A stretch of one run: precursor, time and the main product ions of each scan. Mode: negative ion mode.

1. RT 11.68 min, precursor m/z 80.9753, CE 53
51.5690:100 54.5423:86 55.5723:68 59.2072:73 66.9754:86

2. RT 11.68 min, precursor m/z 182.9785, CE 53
68.9958:100 112.9871:24

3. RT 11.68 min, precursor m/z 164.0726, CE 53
91.9897:100 147.0468:81 161.8256:33 164.0735:34

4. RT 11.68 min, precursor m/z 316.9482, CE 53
53.1333:67 60.2366:70 74.1184:61 89.5840:70 91.9907:100 92.5753:69 116.7894:68 173.3992:82 310.1343:87

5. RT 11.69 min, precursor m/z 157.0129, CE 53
60.0862:20 78.9595:34 89.0253:80 91.9897:100

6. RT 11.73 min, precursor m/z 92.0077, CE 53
65.9881:88 77.0370:100 90.0985:96

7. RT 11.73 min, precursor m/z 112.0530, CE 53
61.7285:3 63.3240:3 71.8225:3 98.9073:3 112.0531:100

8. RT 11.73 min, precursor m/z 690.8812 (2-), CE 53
102.3973:17 112.9872:100 187.3381:17 274.6554:17 536.4594:20 780.5558:25 833.6047:20

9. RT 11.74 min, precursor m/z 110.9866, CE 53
66.7895:3 77.2898:4 78.9593:100 91.9929:6

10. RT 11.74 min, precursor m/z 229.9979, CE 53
51.0344:6 68.9958:100 69.9993:24 91.9872:16 91.9935:38 113.9903:17

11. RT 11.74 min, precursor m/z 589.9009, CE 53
54.9369:50 91.9913:100 112.9876:85 298.9265:69 404.1918:62 545.4864:64

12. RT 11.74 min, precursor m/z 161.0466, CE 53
55.6158:74 91.9921:100 101.0252:90 101.6319:75

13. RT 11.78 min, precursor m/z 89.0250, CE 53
51.2403:2 53.8613:2 54.8658:2 66.2838:3 84.4382:3 89.0251:100

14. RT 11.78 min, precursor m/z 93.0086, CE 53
53.0377:61 65.0148:74 80.1143:65 93.0103:100

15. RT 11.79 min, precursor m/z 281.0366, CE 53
91.9905:60 127.0527:53 128.0368:28 145.0630:100 213.0496:37

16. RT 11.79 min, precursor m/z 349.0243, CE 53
91.9903:30 120.9396:20 127.0529:36 145.0636:100 173.8368:20 213.0485:24

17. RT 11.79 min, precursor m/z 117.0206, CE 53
73.0299:94 91.9875:38 91.9928:100 117.0208:35

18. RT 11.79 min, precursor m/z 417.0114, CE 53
64.9026:22 91.9921:30 127.0523:29 145.0633:100 260.3197:27 347.1752:24

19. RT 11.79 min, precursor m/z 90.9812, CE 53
53.5847:100 56.6395:90 64.7828:95

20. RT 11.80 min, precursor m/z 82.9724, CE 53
50.6739:85 58.7364:85 78.6499:100

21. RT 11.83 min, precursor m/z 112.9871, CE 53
53.3187:13 68.9958:100 84.9912:41 89.2735:15 106.2965:15 112.9876:21

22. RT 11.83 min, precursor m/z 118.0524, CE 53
63.0466:8 72.0092:47 74.0250:100 105.0060:10 118.0525:36

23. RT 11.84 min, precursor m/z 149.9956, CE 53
59.7643:40 62.1151:41 62.8284:37 83.3095:52 86.4537:41 86.7373:42 91.9886:100 91.9936:96 98.5360:39

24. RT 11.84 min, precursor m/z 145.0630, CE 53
51.0082:24 91.9874:56 91.9936:100 128.0561:35

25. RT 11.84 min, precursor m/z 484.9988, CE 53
86.9283:36 114.9715:39 127.0524:39 145.0631:100 177.9841:35 195.1514:34 198.2151:36 363.2540:41 391.3487:44 455.9505:48

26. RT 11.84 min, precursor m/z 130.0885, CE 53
50.0768:6 54.9817:6 56.9493:6 61.9884:100 88.0411:21 130.0891:19

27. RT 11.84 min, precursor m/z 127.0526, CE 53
59.1633:34 65.2405:37 82.9469:71 83.2663:41 83.7524:39 91.9911:100 97.9401:37 99.1538:36 108.3779:38

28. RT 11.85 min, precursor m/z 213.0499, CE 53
54.0156:37 79.9578:100 146.0665:66 166.0184:59

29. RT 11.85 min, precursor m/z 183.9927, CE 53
68.9959:100 69.9993:61 70.8974:14 72.9974:15 91.9892:23 91.9949:16 103.1335:18 125.8319:15 159.0824:14

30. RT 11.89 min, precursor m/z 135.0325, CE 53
65.0146:42 66.0098:19 89.0254:12 92.0262:100 135.0328:70

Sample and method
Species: Mus musculus
Instrument: Thermo Q Exactive Orbitrap
Preparation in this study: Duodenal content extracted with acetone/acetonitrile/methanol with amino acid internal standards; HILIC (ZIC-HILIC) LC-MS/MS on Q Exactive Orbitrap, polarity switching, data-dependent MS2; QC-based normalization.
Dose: 3 µg per mouse
Material: duodenum intestinal content
Treatment: intracerebroventricular leptin
Time: 4 h after injection
This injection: sample source: Intestinal content
Dataset: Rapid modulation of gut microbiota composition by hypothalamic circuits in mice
